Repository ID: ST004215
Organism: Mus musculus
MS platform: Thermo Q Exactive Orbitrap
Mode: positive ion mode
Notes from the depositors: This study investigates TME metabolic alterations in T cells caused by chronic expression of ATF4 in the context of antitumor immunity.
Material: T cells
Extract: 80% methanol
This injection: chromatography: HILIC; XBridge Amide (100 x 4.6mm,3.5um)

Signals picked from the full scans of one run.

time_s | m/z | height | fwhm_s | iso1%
873 | 175.108 | 4.8e4 | 538 | -
873 | 166.079 | 3.6e4 | 207 | -
873 | 130.065 | 2.9e4 | 736 | -
873 | 605.916 | 2.4e4 | 16 | -
873 | 132.087 | 2.1e4 | 14 | -
873 | 77.071 | 2.1e4 | 57 | -
873 | 153.065 | 1.8e4 | 12 | -
875 | 146.160 | 4.8e4 | 9 | -
875 | 135.080 | 2.4e4 | 321 | -
877 | 239.149 | 2.0e4 | 102 | -
878 | 60.058 | 2.1e4 | 35 | -
878 | 192.102 | 2.1e4 | 19 | -
878 | 193.097 | 2.0e4 | 22 | -
878 | 202.886 | 1.8e4 | 9 | -
880 | 98.919 | 2.3e4 | 73 | -
880 | 153.065 | 1.9e4 | 19 | -
880 | 194.129 | 1.7e4 | 45 | -
882 | 132.097 | 3.1e5 | 71 | -
882 | 158.922 | 1.1e5 | 295 | -
882 | 118.082 | 7.8e4 | 17 | -
882 | 258.662 | 3.1e4 | 19 | -
883 | 390.958 | 3.1e4 | 24 | -
883 | 166.093 | 2.5e4 | 96 | -
883 | 136.021 | 2.2e4 | 48 | -
883 | 243.133 | 2.2e4 | 112 | -
883 | 200.139 | 1.9e4 | 40 | -
883 | 164.128 | 1.8e4 | 74 | -
885 | 132.084 | 7.6e4 | 35 | -
885 | 132.120 | 6.9e4 | 16 | -
885 | 118.071 | 2.0e4 | 36 | -
885 | 110.096 | 1.9e4 | 31 | -
885 | 201.167 | 1.8e4 | 36 | -
887 | 146.171 | 7.0e4 | 205 | -
887 | 407.984 | 2.4e4 | 21 | -
887 | 194.092 | 1.9e4 | 81 | -
889 | 157.097 | 6.1e4 | 661 | -
890 | 161.071 | 1.7e4 | 17 | -
892 | 286.248 | 2.9e4 | 203 | -
892 | 129.074 | 1.9e4 | 100 | -
894 | 180.904 | 7.0e4 | 192 | -
